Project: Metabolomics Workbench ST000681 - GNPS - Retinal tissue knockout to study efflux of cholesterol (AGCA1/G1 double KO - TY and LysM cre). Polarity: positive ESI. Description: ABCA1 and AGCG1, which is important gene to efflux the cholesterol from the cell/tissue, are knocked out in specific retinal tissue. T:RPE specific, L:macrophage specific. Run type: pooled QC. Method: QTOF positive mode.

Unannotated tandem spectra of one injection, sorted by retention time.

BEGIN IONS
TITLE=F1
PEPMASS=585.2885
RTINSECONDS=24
291.040 2
307.014 1
497.239 3
525.286 2
541.263 33
547.331 2
564.360 7
569.208 5
569.314 14
583.415 1
585.288 100
END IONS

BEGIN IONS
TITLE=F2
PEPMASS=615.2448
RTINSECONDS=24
315.133 2
541.264 18
564.356 3
569.203 3
569.313 9
585.178 4
585.289 100
597.238 5
615.242 22
END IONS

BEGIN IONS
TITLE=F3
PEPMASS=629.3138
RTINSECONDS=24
299.139 2
301.124 3
315.132 5
351.102 7
524.212 3
541.265 15
569.238 2
569.294 3
569.320 4
585.184 4
585.288 89
597.238 11
615.245 36
615.318 3
629.314 100
END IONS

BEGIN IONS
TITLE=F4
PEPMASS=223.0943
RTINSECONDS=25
59.063 2
121.030 13
123.081 2
131.084 2
135.076 2
136.940 76
139.039 8
140.938 3
145.102 2
149.023 100
153.053 2
163.073 4
167.026 2
169.088 4
169.128 3
173.092 3
177.006 3
177.036 3
181.085 47
186.995 11
187.097 3
187.129 6
195.054 2
202.148 2
203.141 4
205.129 2
218.943 25
218.984 14
219.032 4
219.098 6
219.133 2
219.175 9
END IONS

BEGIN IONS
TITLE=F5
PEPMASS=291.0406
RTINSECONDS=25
149.026 10
160.082 4
160.088 4
167.084 11
181.083 8
186.999 11
187.102 3
195.053 3
202.970 98
203.062 7
209.058 4
209.076 6
209.109 8
218.939 8
223.092 34
223.127 7
223.148 7
225.034 5
241.080 4
243.119 8
249.115 6
249.152 5
257.137 4
258.050 11
273.184 5
275.012 6
275.068 89
275.121 30
275.146 10
275.166 9
284.970 74
285.072 24
285.092 10
285.116 100
285.174 8
291.040 78
END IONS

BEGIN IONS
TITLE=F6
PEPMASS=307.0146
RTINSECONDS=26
157.049 10
158.054 5
167.085 6
181.084 5
203.092 8
206.099 15
207.102 7
212.972 7
221.120 5
230.080 6
234.092 23
235.091 9
239.128 5
275.064 12
275.113 5
276.102 59
277.105 23
277.131 8
284.971 9
285.060 6
285.107 10
285.172 6
291.035 7
291.049 15
291.122 13
291.151 7
294.114 97
294.170 5
295.015 100
295.085 13
295.115 69
295.143 15
295.157 20
295.181 9
295.203 5
307.014 33
END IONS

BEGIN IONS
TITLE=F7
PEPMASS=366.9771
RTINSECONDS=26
88.111 7
186.996 2
202.971 4
233.034 3
235.033 4
276.103 3
280.045 3
284.975 7
285.110 4
294.108 6
295.009 5
295.119 6
295.142 2
307.012 5
307.114 4
307.145 3
307.166 3
319.013 2
319.094 100
320.933 4
321.129 70
321.204 4
END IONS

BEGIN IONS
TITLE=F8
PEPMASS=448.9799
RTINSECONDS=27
163.143 4
193.085 4
202.967 9
218.943 7
219.041 5
277.099 5
284.975 13
294.111 7
295.004 5
295.140 4
300.941 4
300.965 3
301.142 100
307.070 5
307.156 4
319.096 69
319.144 5
319.195 4
320.084 4
321.132 53
321.168 6
321.213 6
367.131 5
367.163 23
367.184 10
367.225 4
367.249 9
382.978 7
383.077 4
383.106 10
383.150 25
383.179 24
383.206 13
383.241 10
383.335 46
432.219 4
END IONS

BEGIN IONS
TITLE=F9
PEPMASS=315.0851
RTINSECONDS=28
59.062 100
144.055 11
159.078 34
161.071 8
169.077 8
174.091 8
186.084 7
200.101 8
209.118 61
231.115 7
237.110 33
243.113 11
243.135 8
251.130 9
251.155 8
255.113 12
257.057 56
257.169 11
267.099 10
267.122 8
267.151 14
269.128 17
274.089 20
274.167 19
274.275 8
275.198 8
287.142 9
293.177 8
294.205 22
297.123 11
297.218 9
311.083 11
311.144 61
311.185 52
311.274 8
315.089 36
END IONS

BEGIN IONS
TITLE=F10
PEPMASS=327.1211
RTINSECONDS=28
59.063 8
98.982 6
152.065 8
159.082 4
172.080 4
174.990 7
182.091 5
186.094 6
195.095 4
209.116 20
215.116 5
237.110 8
241.134 5
243.117 7
251.004 7
251.116 4
255.115 9
256.157 4
257.055 17
257.174 5
267.106 4
269.134 10
274.093 12
274.168 6
274.271 7
287.138 4
293.209 4
310.235 6
311.138 10
311.156 9
311.182 16
311.237 4
315.088 11
315.131 100
315.175 36
315.232 9
END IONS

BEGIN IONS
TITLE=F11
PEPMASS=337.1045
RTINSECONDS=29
59.062 100
152.061 7
159.115 7
197.070 7
215.122 7
233.033 6
237.112 10
243.120 13
251.002 7
251.135 6
255.119 9
257.057 16
267.114 8
269.132 10
274.072 11
279.089 6
287.135 8
291.194 7
294.188 8
297.121 6
310.225 9
311.121 12
311.150 15
311.183 14
311.221 6
315.084 17
315.135 73
315.175 25
315.235 19
327.007 11
327.082 27
327.109 13
327.134 22
327.172 19
327.196 8
327.223 11
END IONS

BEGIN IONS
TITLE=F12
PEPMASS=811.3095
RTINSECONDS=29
425.136 100
429.216 10
445.234 64
811.308 9
END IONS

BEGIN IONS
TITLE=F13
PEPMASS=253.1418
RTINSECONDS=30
71.049 3
107.087 7
119.084 17
125.099 4
133.065 15
133.106 7
135.079 29
137.093 7
149.020 4
149.056 4
149.136 7
151.069 3
153.094 3
165.071 7
175.151 4
178.079 7
179.068 7
181.080 4
181.117 3
191.068 5
192.079 23
193.088 23
194.095 100
195.014 6
195.116 4
195.132 4
197.143 3
211.140 12
213.108 8
213.130 8
213.152 4
235.130 5
237.102 55
237.147 32
237.177 13
253.145 20
END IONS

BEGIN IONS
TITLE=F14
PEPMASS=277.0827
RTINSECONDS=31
133.052 6
135.043 8
139.040 8
147.115 5
149.134 5
153.052 15
157.048 25
159.112 5
163.112 5
191.072 5
192.083 6
193.090 14
194.094 22
194.104 10
195.099 11
195.133 5
196.102 5
203.087 6
209.117 100
213.115 6
219.078 5
237.103 33
237.143 12
237.160 6
251.131 29
252.168 6
252.194 7
253.139 14
253.171 14
253.186 8
269.133 24
269.169 13
269.181 10
269.195 7
269.219 8
277.082 25
END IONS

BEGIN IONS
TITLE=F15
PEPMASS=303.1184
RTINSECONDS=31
59.062 12
133.065 15
135.079 49
147.064 9
149.023 62
150.026 73
151.028 100
157.052 13
167.101 6
192.078 11
193.086 6
193.117 7
203.085 5
205.079 13
206.084 11
207.092 14
207.108 7
209.118 29
236.137 7
237.098 16
253.134 6
253.174 16
263.156 7
268.200 15
269.135 26
277.086 20
277.153 8
277.175 5
277.216 14
281.139 65
281.173 39
281.216 6
285.215 6
286.172 7
286.202 7
303.115 47
END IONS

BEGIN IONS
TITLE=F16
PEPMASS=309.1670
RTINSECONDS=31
59.056 13
127.082 5
135.084 12
149.024 19
150.028 31
151.030 40
153.054 5
159.119 5
194.098 8
195.029 8
207.099 17
209.118 16
209.140 6
213.105 8
233.156 8
237.144 7
239.134 8
251.124 19
253.100 10
253.178 6
269.157 9
269.176 5
269.182 5
269.222 10
277.090 24
277.177 11
281.116 8
281.139 35
281.168 20
281.187 8
281.212 14
286.176 5
291.191 5
303.127 100
303.214 12
309.167 5
END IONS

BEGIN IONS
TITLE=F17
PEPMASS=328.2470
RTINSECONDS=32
88.114 6
123.078 6
135.078 6
147.114 7
163.083 6
171.116 7
193.123 12
209.118 14
217.153 6
221.118 6
237.106 8
249.143 7
257.168 10
257.191 7
263.200 15
275.199 12
277.078 6
277.182 8
281.138 8
281.174 11
293.213 17
299.180 7
299.220 13
303.121 20
303.148 10
303.254 6
309.155 6
309.172 6
309.231 6
310.236 6
311.188 9
311.224 11
316.088 7
316.141 11
316.201 8
316.246 100
END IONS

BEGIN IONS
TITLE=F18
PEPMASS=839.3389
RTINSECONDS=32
219.173 3
415.212 18
425.136 29
437.192 2
453.167 100
622.380 3
839.343 18
END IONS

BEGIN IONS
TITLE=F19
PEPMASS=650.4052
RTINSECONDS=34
119.085 6
219.173 57
415.214 15
473.264 23
502.316 100
516.329 62
516.387 2
650.406 69
END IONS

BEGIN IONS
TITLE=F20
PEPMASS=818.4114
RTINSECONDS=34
119.086 9
135.080 2
219.175 9
281.140 5
387.181 27
404.208 24
415.213 100
432.240 79
473.266 3
502.319 12
516.330 8
650.407 17
818.415 32
END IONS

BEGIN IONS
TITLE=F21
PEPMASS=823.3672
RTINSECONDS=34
281.138 4
387.181 16
404.206 8
409.163 24
415.212 63
432.240 27
437.194 100
650.408 4
818.409 16
823.366 33
END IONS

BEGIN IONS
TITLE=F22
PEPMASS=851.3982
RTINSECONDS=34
281.139 2
415.213 14
435.806 2
437.193 100
851.398 66
END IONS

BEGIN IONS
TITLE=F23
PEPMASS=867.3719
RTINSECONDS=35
437.194 29
453.168 100
851.406 3
867.374 42
END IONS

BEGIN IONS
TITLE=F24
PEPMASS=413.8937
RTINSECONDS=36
133.103 3
145.097 2
147.118 4
151.099 3
161.126 3
163.148 2
171.044 4
175.149 2
189.162 3
195.135 6
201.056 41
201.165 3
203.135 4
209.122 3
215.179 6
229.178 2
247.167 4
261.191 4
277.225 3
278.129 3
286.143 81
295.110 4
295.188 3
321.264 3
339.271 3
357.280 100
375.294 10
393.255 3
410.170 47
410.233 3
410.269 7
410.290 13
410.320 21
410.345 8
END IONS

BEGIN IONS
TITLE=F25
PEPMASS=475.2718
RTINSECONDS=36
59.063 28
60.065 5
60.082 2
119.085 8
120.088 3
135.080 4
201.058 1
281.139 3
286.144 4
295.115 1
297.132 5
357.280 5
410.163 2
410.183 2
410.277 1
410.318 1
415.210 21
416.211 6
431.220 2
431.254 4
431.330 1
443.211 6
460.270 56
460.338 2
475.275 100
END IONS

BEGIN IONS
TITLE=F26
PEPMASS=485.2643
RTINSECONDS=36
71.062 19
281.139 2
297.137 3
357.277 4
410.171 2
415.213 15
416.218 5
431.220 4
431.269 2
443.207 5
460.271 38
473.766 2
475.279 100
485.260 19
END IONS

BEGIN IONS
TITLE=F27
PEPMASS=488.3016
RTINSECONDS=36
74.098 49
119.086 4
286.144 4
357.286 2
410.164 2
415.212 15
416.212 5
431.266 4
443.197 2
443.217 3
460.270 34
468.325 3
475.276 100
485.157 2
485.266 26
485.391 2
488.301 93
END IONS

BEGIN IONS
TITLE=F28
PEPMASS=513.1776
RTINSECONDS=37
58.069 3
99.091 11
124.991 5
143.003 3
185.012 3
203.024 2
251.056 3
277.074 4
286.149 2
295.081 3
319.086 2
379.102 4
415.210 10
416.216 4
443.208 6
453.151 8
453.177 2
460.269 28
471.172 18
475.275 73
485.144 2
485.264 18
485.331 2
485.366 2
488.300 93
513.179 100
END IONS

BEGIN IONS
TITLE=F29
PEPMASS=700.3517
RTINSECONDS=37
201.055 4
286.143 100
415.214 5
460.268 3
471.159 2
471.187 2
475.276 10
488.298 9
513.179 17
514.181 8
514.317 19
515.187 3
515.321 19
END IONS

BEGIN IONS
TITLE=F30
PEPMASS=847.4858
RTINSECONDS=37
119.086 12
120.089 5
135.081 4
281.139 10
282.142 5
286.145 4
295.118 3
397.199 2
398.205 2
415.211 100
416.216 99
432.238 51
433.242 52
END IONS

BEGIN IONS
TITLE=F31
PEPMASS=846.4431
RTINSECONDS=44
119.086 12
135.081 4
281.139 13
295.119 3
397.202 4
415.212 100
432.239 52
846.445 36
END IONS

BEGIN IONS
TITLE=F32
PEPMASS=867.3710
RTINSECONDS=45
437.194 20
453.168 100
867.374 21
END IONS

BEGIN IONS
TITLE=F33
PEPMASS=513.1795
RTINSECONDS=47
99.092 1
119.086 1
124.991 1
135.081 1
185.012 2
203.021 2
233.047 1
235.062 1
245.033 1
247.062 1
251.059 4
263.056 2
265.072 2
269.069 2
277.072 2
281.138 2
293.068 2
307.086 2
319.082 3
337.096 5
379.105 9
415.211 23
429.230 2
429.318 1
443.207 17
453.154 30
460.175 1
460.267 41
460.339 2
471.168 19
513.179 100
END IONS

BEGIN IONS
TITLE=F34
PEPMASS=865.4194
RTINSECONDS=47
337.100 2
379.105 4
415.212 2
437.191 22
451.208 100
453.160 15
460.269 5
471.167 8
513.178 51
513.348 3
865.415 30
END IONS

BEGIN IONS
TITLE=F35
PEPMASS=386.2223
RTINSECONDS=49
83.051 5
133.065 3
145.102 2
175.016 4
227.047 3
242.248 7
257.057 10
290.270 27
313.121 85
369.184 100
END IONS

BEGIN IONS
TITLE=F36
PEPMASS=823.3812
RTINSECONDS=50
313.122 3
314.124 5
331.130 7
370.186 8
387.197 12
407.184 2
408.185 3
409.175 24
437.194 100
438.197 5
439.201 3
823.382 48
END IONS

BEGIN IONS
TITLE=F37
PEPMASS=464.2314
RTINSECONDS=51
147.117 2
165.031 8
260.994 2
281.141 2
297.124 5
337.024 17
353.189 12
391.146 6
393.086 35
413.344 3
415.212 65
431.358 2
447.206 100
449.151 31
449.215 2
449.308 3
449.352 5
464.229 11
END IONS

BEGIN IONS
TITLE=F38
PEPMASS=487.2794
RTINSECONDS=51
59.063 20
88.113 2
119.085 2
165.032 5
297.126 4
337.025 6
353.188 15
391.145 7
393.088 11
415.212 22
447.205 100
449.151 13
449.349 3
464.231 9
464.342 5
487.281 85
END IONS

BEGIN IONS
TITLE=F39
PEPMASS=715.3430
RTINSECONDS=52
260.992 4
301.139 5
337.022 8
393.085 31
437.193 100
449.150 78
487.342 2
522.240 11
715.345 9
END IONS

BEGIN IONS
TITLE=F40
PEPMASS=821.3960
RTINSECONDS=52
393.087 2
407.183 56
437.194 100
449.149 7
715.347 4
821.389 28
END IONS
